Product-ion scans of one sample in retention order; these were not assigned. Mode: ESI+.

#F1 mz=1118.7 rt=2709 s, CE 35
++++ >70%: 1091.6 948.5 | +++ 30-70%: 863.4 835.3 991.9 861.5 | ++ 10-30%: 586.6 890.7 675.6 986.3

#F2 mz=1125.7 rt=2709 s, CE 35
++++ >70%: 1066.7 | +++ 30-70%: 1067.6 | ++ 10-30%: 1106.6 1107.7 1066.0 | + <10%: 995.6 996.7 1096.6 1038.7

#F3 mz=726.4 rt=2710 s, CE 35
++++ >70%: 608.4 609.4 | ++ 10-30%: 707.5 624.5 | + <10%: 703.4 473.1 628.3 471.4 447.6 571.4

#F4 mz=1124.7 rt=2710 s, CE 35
++++ >70%: 1065.7 1066.6 | ++ 10-30%: 1106.7 1105.7 | + <10%: 994.6 995.6 1096.6 1038.7 1037.7 1095.7

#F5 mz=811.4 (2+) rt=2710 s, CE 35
++++ >70%: 736.7 | +++ 30-70%: 680.1 | ++ 10-30%: 737.5 788.2 1164.6 722.9 680.9 1165.6 | + <10%: 793.4 666.6

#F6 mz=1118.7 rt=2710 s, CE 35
++++ >70%: 1091.6 971.6 332.2 | +++ 30-70%: 1075.8 648.4 | ++ 10-30%: 1060.6 458.6 1048.0 836.3 1101.9

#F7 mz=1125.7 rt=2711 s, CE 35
++++ >70%: 1066.8 1067.7 | +++ 30-70%: 1107.7 | ++ 10-30%: 1106.6 1066.0 | + <10%: 996.6 995.6 1039.6 1097.8

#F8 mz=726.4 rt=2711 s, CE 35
++++ >70%: 609.3 | +++ 30-70%: 608.3 | ++ 10-30%: 711.3 523.3 665.9 386.7 703.4 708.5 | + <10%: 354.8 592.3

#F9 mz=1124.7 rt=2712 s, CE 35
++++ >70%: 1066.6 | +++ 30-70%: 1065.6 | ++ 10-30%: 1106.6 1105.6 | + <10%: 995.6 994.6 1038.6 1096.6

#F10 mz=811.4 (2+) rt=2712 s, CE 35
++++ >70%: 737.0 | +++ 30-70%: 736.3 680.5 679.8 | ++ 10-30%: 788.1 1164.5 1165.6 722.7 666.1 1065.5

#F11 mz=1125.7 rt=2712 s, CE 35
++++ >70%: 1066.6 | +++ 30-70%: 1067.6 | ++ 10-30%: 1106.7 1107.7 | + <10%: 995.7 996.6 1097.7 1096.7

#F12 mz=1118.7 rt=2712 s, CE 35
++++ >70%: 962.5 786.1 964.5 | +++ 30-70%: 1090.3 613.9 1023.8 816.2 1089.3 | ++ 10-30%: 776.2 910.3

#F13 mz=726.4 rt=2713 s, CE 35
++++ >70%: 609.5 | +++ 30-70%: 608.5 708.5 | ++ 10-30%: 702.9 709.6 707.6 367.4 | + <10%: 637.5 563.2 491.6

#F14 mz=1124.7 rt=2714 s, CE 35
++++ >70%: 1066.7 1065.7 | ++ 10-30%: 1105.8 1106.7 | + <10%: 995.7 994.6 1096.7 1038.7

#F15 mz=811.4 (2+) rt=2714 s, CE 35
++++ >70%: 737.1 680.6 736.5 | ++ 10-30%: 679.8 788.4 1165.6 666.2 1164.5 722.7 789.2

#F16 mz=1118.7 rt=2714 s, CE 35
++++ >70%: 1075.7 | +++ 30-70%: 962.9 910.2 528.6 1091.5 | ++ 10-30%: 914.4 1000.4 781.6 1101.8 779.5

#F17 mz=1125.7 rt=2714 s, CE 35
++++ >70%: 1066.6 1067.6 | ++ 10-30%: 1106.7 1107.7 | + <10%: 995.6 1039.7 996.6 1038.7 1096.6

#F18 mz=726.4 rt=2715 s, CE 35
++++ >70%: 608.4 | +++ 30-70%: 609.4 | ++ 10-30%: 607.6 707.4 708.4 703.2 680.4 380.6 435.1 | + <10%: 670.4

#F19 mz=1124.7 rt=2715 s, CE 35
++++ >70%: 1066.6 1065.6 | ++ 10-30%: 1106.6 1105.6 | + <10%: 994.7 995.7 1096.7 1038.7 1095.6

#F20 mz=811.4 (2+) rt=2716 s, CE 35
++++ >70%: 736.6 | +++ 30-70%: 680.1 | ++ 10-30%: 788.2 737.5 1164.6 1165.6 | + <10%: 666.5 793.6 722.4 680.9

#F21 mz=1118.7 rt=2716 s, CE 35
++++ >70%: 980.6 990.5 856.7 1091.5 | +++ 30-70%: 1100.6 423.4 650.1 1090.9 833.6 486.6

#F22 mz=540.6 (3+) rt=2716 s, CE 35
++++ >70%: 522.3 327.1 | +++ 30-70%: 523.4 736.2 520.3 481.1 499.0 441.0 269.2 311.3

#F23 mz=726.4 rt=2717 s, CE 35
++++ >70%: 608.3 | +++ 30-70%: 609.4 | ++ 10-30%: 537.9 368.2 709.2 614.7 454.0 469.3 573.5 651.5

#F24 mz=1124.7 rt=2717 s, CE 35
++++ >70%: 1066.7 1065.7 | ++ 10-30%: 1106.8 1105.7 | + <10%: 995.8 994.6 1095.6 1038.6

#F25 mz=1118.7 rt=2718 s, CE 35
++++ >70%: 1091.2 | +++ 30-70%: 1100.9 | ++ 10-30%: 749.1 662.5 906.0 893.6 654.9 1075.9 | + <10%: 976.4 487.1

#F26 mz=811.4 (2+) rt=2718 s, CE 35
++++ >70%: 737.1 736.4 | +++ 30-70%: 680.5 679.8 788.1 | ++ 10-30%: 722.6 1164.5 1165.5 666.1 793.7

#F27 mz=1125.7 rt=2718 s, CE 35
++++ >70%: 1066.7 1067.6 | ++ 10-30%: 1107.7 1106.7 1065.9 | + <10%: 995.6 996.6 1097.7 1096.7 1038.7

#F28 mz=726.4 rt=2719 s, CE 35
++++ >70%: 609.4 | +++ 30-70%: 608.4 | ++ 10-30%: 616.6 708.7 640.5 636.4 | + <10%: 258.0 469.1 273.4 665.4

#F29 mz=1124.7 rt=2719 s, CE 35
++++ >70%: 1065.7 1066.6 | ++ 10-30%: 1106.7 1105.7 | + <10%: 995.6 994.7 1038.7 1095.6 1096.7 1037.6

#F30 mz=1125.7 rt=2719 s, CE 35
++++ >70%: 1067.6 | +++ 30-70%: 1066.6 | ++ 10-30%: 1107.7 1106.6 | + <10%: 1065.9 996.7 995.6 1097.7 1039.7 1096.7

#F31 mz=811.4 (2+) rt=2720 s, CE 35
++++ >70%: 737.0 | +++ 30-70%: 736.4 680.6 | ++ 10-30%: 680.0 788.2 722.8 1165.6 1164.5 666.2 | + <10%: 1166.6

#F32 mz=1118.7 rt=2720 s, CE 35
++++ >70%: 764.3 874.8 1090.8 1074.2 1091.9 910.5 606.5 | +++ 30-70%: 1009.0 877.5 978.7

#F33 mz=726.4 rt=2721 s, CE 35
++++ >70%: 609.5 | +++ 30-70%: 608.3 707.7 | ++ 10-30%: 595.5 709.1 613.6 637.7 | + <10%: 448.2 465.4 518.3

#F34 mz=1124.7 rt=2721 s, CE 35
++++ >70%: 1066.6 1065.6 | ++ 10-30%: 1106.7 1105.7 | + <10%: 994.6 995.7 1038.7 1037.6 1095.7 1096.7

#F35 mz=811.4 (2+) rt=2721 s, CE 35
++++ >70%: 737.2 680.2 | +++ 30-70%: 736.4 788.2 | ++ 10-30%: 722.8 1165.6 1164.5 681.0 666.2 | + <10%: 793.3

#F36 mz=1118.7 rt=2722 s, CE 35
++++ >70%: 916.2 1008.6 | +++ 30-70%: 1091.6 667.0 1007.7 371.1 1060.4 | ++ 10-30%: 668.4 948.6

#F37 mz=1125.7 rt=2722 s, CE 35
++++ >70%: 1066.7 1067.6 | +++ 30-70%: 1107.7 | ++ 10-30%: 1106.7 1066.0 | + <10%: 995.6 996.6 1038.5 1039.7 1097.7

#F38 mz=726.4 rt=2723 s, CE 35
++++ >70%: 608.3 609.3 | ++ 10-30%: 607.6 708.4 554.4 617.6 386.2 | + <10%: 690.6 370.2 605.0

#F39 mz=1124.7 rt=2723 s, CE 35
++++ >70%: 1066.6 | +++ 30-70%: 1065.6 | ++ 10-30%: 1106.7 | + <10%: 1105.7 995.6 1038.7 994.6 1096.7

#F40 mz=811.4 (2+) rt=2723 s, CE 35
++++ >70%: 737.0 | +++ 30-70%: 680.1 736.3 | ++ 10-30%: 788.2 1164.6 1165.6 722.6 793.3 681.0 666.6

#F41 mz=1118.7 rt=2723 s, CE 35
++++ >70%: 859.8 1074.7 689.3 962.6 722.6 1020.8 782.7 | +++ 30-70%: 1012.1 1118.9 1061.6

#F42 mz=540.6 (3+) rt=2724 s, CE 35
++++ >70%: 523.4 | +++ 30-70%: 327.3 311.5 526.0 994.7 240.2 | ++ 10-30%: 513.2 522.5 736.3 784.8

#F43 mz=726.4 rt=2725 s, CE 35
++++ >70%: 609.4 | +++ 30-70%: 608.2 | ++ 10-30%: 517.7 698.6 631.3 659.0 | + <10%: 409.0 553.2 667.2 622.7

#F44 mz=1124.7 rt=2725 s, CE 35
++++ >70%: 1066.6 1065.6 | ++ 10-30%: 1106.8 1105.7 | + <10%: 994.6 995.6 1037.7 1095.6 1096.7 1038.7

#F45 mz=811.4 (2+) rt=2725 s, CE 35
++++ >70%: 736.6 | +++ 30-70%: 680.2 | ++ 10-30%: 737.5 788.2 1164.5 722.7 1165.6 | + <10%: 681.1 793.6 789.0

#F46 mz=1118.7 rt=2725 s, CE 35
++++ >70%: 1060.6 1100.8 1091.8 1008.6 | +++ 30-70%: 763.2 962.5 1086.7 1075.7 848.9 1089.7

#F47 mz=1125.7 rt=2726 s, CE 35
++++ >70%: 1066.6 1067.6 | ++ 10-30%: 1107.7 1106.6 | + <10%: 996.6 995.7 1096.6 1038.7 1039.6 1097.8

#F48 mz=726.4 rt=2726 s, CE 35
++++ >70%: 609.4 | +++ 30-70%: 608.5 | ++ 10-30%: 557.7 572.6 708.5 542.5 641.3 540.7 | + <10%: 648.5 498.6

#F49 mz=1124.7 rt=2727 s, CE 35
++++ >70%: 1065.7 1066.6 | ++ 10-30%: 1106.6 1105.6 | + <10%: 994.6 995.6 1096.7 1038.7 1095.5

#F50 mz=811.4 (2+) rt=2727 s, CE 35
++++ >70%: 736.4 737.0 680.1 | +++ 30-70%: 788.1 | ++ 10-30%: 1164.5 722.6 666.0 1165.6 1065.5 1221.6

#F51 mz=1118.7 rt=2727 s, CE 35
++++ >70%: 1091.6 851.7 1031.4 | +++ 30-70%: 880.6 903.6 774.0 988.3 | ++ 10-30%: 722.3 779.2 1008.7

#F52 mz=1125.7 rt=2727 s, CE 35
++++ >70%: 1066.7 1067.6 | ++ 10-30%: 1106.7 1107.7 1065.9 | + <10%: 995.6 996.7 1097.7 1038.7 1096.6

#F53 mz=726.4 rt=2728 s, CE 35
++++ >70%: 609.3 | +++ 30-70%: 608.2 | ++ 10-30%: 584.3 | + <10%: 443.3 626.5 639.4 455.4 707.6 704.7 456.1

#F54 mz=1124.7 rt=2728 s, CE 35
++++ >70%: 1066.6 1065.7 | ++ 10-30%: 1106.6 1105.6 | + <10%: 995.7 994.6 1096.6 1038.7

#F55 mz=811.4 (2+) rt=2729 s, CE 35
++++ >70%: 736.7 | +++ 30-70%: 680.2 | ++ 10-30%: 737.6 788.2 1165.6 722.8 666.1 1164.6 680.9 | + <10%: 789.0

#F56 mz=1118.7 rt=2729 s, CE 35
++++ >70%: 1091.7 | +++ 30-70%: 913.7 722.2 654.5 962.8 1004.7 576.0 710.6 1045.9 1089.7

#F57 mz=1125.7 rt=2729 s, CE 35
++++ >70%: 1066.7 1067.6 | ++ 10-30%: 1106.7 1066.1 1107.7 | + <10%: 995.6 996.6 1096.6 1038.7

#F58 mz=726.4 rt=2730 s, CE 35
++++ >70%: 609.3 | ++ 10-30%: 608.5 707.5 708.5 517.3 663.7 | + <10%: 641.5 690.2 647.3 709.6

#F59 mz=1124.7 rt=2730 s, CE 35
++++ >70%: 1066.6 1065.7 | ++ 10-30%: 1106.7 1105.8 | + <10%: 995.6 994.6 1038.6 1096.7

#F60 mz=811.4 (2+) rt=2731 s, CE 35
++++ >70%: 736.6 | +++ 30-70%: 680.1 | ++ 10-30%: 737.4 1164.6 788.6 722.7 1165.6 | + <10%: 681.0 787.8 666.6
